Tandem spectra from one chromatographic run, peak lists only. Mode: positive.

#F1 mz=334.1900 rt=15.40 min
316.2452 999
317.1981 956
101.0767 408
215.2425 330
113.1438 296
169.1681 271
171.1011 258
274.2116 237
115.1094 213
299.2130 210
99.1226 196
167.1451 184
157.1486 173
187.1569 158
123.0799 143
139.1805 116
155.1895 111
131.1251 107
141.1820 106
298.3487 99
204.1869 92
271.2291 91
127.1285 81
276.3041 81
153.1715 77
236.2638 75
185.0872 62
292.3373 61

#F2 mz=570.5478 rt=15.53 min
272.3052 999
225.1781 444
553.4115 381
328.3280 170
254.2903 165
496.5304 120
135.1033 70
552.4837 70
271.3046 62

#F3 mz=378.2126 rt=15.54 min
361.2346 999
360.3752 972
99.0854 471
157.1263 416
113.1032 408
115.0997 359
318.1558 351
111.1345 286
248.1376 272
101.0476 252
123.0619 223
141.1584 179
195.2108 177
343.1572 162
131.0769 127
359.3929 122
155.1565 109
301.2803 93
316.3461 91
139.1392 89
137.0597 84
142.1717 83
231.1629 78
171.1986 76
290.3438 76
320.2686 69
287.1840 67
241.1380 64

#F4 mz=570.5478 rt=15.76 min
514.3143 999
553.4797 697
272.3327 576
225.2139 255
552.4980 164
254.2789 137
513.3588 124
328.3665 123
311.3035 90
458.1973 75
371.3228 63
535.4142 62
215.1532 56
271.2825 56
561.8179 55
512.3848 45
135.0360 43
149.1370 40

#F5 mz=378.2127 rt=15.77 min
360.0823 999
361.2042 806
157.0436 455
99.0426 371
115.0856 366
318.2508 339
97.0835 272
248.1703 232
113.0710 229
343.2786 194
101.0680 194
141.1444 188
290.1316 143
195.2217 133
155.1417 125
171.1875 123
342.0619 113
139.1375 83
137.1089 82
109.0868 75
159.1102 68
203.2499 67
125.0799 67
336.3824 61
215.1682 53
133.1062 52
142.0966 51
301.3080 50

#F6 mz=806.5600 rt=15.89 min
184.0307 999
184.9977 158

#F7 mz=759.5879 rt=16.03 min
700.5349 999
741.6104 722
699.5090 460
701.5571 452
281.0987 448
742.6155 447
504.1273 389
503.1530 315
618.7576 313
629.3972 309
729.9180 303
619.4894 248
184.0628 220
751.1020 213
430.1048 211
724.5253 185
524.4640 176
750.4578 170
429.3129 162
635.4346 162
697.6594 137
505.1901 136
607.3675 130
621.6548 129
730.7626 120
361.0296 114
683.2256 113
483.4031 111

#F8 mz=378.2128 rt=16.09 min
360.3040 999
361.2961 657
157.0868 449
113.0779 262
115.1140 259
318.2266 258
248.1782 247
111.0753 230
123.1095 227
101.0956 210
359.3461 197
343.2613 184
155.1522 134
141.1146 128
109.1139 123
315.0681 101
342.2579 99
334.3395 97
195.1344 97
142.1326 96
319.2864 90
320.3057 88
169.1259 80
332.2837 75
231.1915 75
139.1580 74
171.1460 73
95.1307 71

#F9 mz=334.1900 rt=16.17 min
317.1659 999
316.2421 712
101.1247 440
115.1536 372
215.2538 350
97.1157 327
171.1381 287
169.1424 255
157.1162 222
299.0901 217
123.0273 174
99.1301 172
274.1771 150
113.1419 146
167.1978 133
276.3078 124
109.1402 120
271.1909 112
151.1483 104
111.1346 101
204.2453 91
125.1489 89
292.3101 84
149.1633 80
243.1808 77
201.0728 72
212.2708 67
131.1387 66

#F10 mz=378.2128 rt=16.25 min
360.3089 999
361.2867 940
369.2571 922
99.0694 682
157.0999 644
97.0690 385
115.0746 368
369.9337 354
248.1794 350
343.3060 275
318.3071 264
111.0641 253
123.1052 245
155.1962 191
141.1017 191
131.0980 165
231.1115 155
342.3504 130
125.1609 111
159.1129 106
336.3810 104
301.2556 103
139.1362 101
204.7930 90
311.1818 89
257.2040 86
196.1179 82
278.2936 79

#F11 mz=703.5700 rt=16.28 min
184.0772 999
185.0675 216
684.5971 100
685.6241 81
186.0500 53

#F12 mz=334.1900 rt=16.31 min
215.1279 999
334.1891 471
97.0647 308
115.0753 238
99.0441 212
113.0593 183
101.0592 175
169.0850 173
131.0705 124
241.2749 92
316.2302 86
123.1154 84
165.0317 81
130.9912 78
138.0072 71
306.1762 70

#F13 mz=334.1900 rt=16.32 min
317.1458 999
316.2280 977
215.1451 443
101.1055 316
299.0687 285
274.1938 273
171.0996 252
113.0437 241
169.1513 195
204.2172 181
115.1033 174
99.1212 159
167.1785 156
111.1495 150
123.0812 141
157.0988 141
257.1592 138
298.0324 137
276.2373 109
149.0743 100
131.0580 96
193.1576 92
141.1497 91
271.1516 81
243.0665 77
283.0847 76
125.1019 73
139.0958 71

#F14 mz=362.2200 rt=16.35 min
345.1476 999
344.2699 288
99.0688 177
97.1331 144
243.2548 131
113.0399 131
101.0625 113
327.1893 106
123.1623 87
302.1799 76
231.2196 74
157.0857 72
303.2567 71
343.2945 69
215.0213 55
319.3645 51
326.2777 49
115.1310 49
111.0912 45
285.1743 44
304.2588 44
316.1611 43
320.3761 42

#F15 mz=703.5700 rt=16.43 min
184.0620 999
185.0407 239
685.6124 106
186.0514 93
684.6334 56

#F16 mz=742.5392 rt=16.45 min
184.0550 999
682.5814 128
683.5367 119

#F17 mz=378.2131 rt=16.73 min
360.2748 999
361.2536 909
99.1141 541
115.1062 528
157.1352 476
123.0901 348
318.3478 340
113.0563 315
248.2085 268
141.1541 240
101.1361 228
359.3412 201
142.0825 188
109.1503 178
343.2689 171
155.1109 168
342.3967 154
111.1500 136
314.1857 115
95.1254 104
336.2973 99
290.2714 95
369.0595 92
287.2122 92
327.2104 91
195.2085 89
171.1514 89
125.1428 87

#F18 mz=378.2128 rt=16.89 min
360.2896 999
361.1964 978
157.1523 523
115.0511 489
97.0567 445
343.1550 434
99.0755 408
113.0884 296
123.0475 296
111.1262 252
369.1387 224
248.1974 222
101.1119 198
141.1365 159
195.1739 159
318.3168 142
231.2072 141
155.1319 137
142.1125 137
171.1716 122
95.1194 121
320.1572 114
327.1580 105
332.2976 97
369.7683 93
315.2012 90
139.0622 88
290.2047 88

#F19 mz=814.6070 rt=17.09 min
631.4700 999
146.9820 400
184.0737 389
609.4888 186
755.4626 142

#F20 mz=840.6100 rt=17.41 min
184.0737 999
657.4868 227
619.4725 142
146.9819 125
524.3125 73
818.5101 54
478.3318 53
622.2889 42
597.4930 40

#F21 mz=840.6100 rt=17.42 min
802.7145 999
781.6613 843
782.7336 503
655.6639 268
803.6682 205
780.8459 201
184.0721 106
657.6821 81
654.9003 69
796.9088 52
524.4364 46
653.8630 46

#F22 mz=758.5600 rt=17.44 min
184.0564 999
185.0444 204
186.0578 43

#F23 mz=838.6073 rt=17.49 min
653.6670 999
780.7172 441
778.7330 143

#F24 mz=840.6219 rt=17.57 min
782.6198 999
781.5907 156
655.6088 104
780.6857 60

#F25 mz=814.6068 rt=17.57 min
184.0736 999
502.3299 257
629.5416 257
503.3340 169
524.3171 157
342.3108 154
504.3461 106
341.3014 72
728.1524 72
139.1130 70
151.9220 70
91.0546 67
243.8638 64
130.1493 62
171.0031 61
321.0284 58
238.8208 52

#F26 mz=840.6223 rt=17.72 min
782.7352 999
781.5422 270
655.8352 89
780.7324 67
822.7505 61
657.5857 53
502.5807 48

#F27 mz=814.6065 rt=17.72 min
184.0738 999
629.5416 283
502.3289 162
341.3044 108
342.3092 106
631.4643 79
673.5121 62
146.9819 45
203.8594 44
343.3092 44
133.1014 43

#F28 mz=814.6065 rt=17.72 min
756.6470 999
629.5990 734
673.5927 172
628.6481 108
755.5889 84
779.5792 72
627.6119 71
754.7230 41

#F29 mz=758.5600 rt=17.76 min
184.0713 999
185.0802 234
186.0783 70

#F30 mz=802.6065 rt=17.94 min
184.0737 999
619.4672 942
444.2195 502
146.9819 501
682.4543 183
445.2216 177
683.4530 168
618.5211 152
597.4874 121
104.1066 100
743.4453 98
652.4371 95
313.2728 62
292.1934 53
466.7960 51
679.2021 50
760.6005 48
454.3915 47
181.9579 45
774.0847 44
285.7222 43
235.8095 43
273.2147 43
196.8790 42
180.9022 41
439.6738 40

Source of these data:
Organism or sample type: Homo sapiens
Acquired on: LTQ Velos ETD
Preparation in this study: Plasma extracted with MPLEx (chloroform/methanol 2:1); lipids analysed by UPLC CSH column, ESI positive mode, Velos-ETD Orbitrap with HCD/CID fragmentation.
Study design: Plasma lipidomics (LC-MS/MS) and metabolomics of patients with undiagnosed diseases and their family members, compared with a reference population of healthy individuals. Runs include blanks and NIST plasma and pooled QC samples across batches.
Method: LC-MS/MS lipidomics, positive mode
Material: blood plasma
Project: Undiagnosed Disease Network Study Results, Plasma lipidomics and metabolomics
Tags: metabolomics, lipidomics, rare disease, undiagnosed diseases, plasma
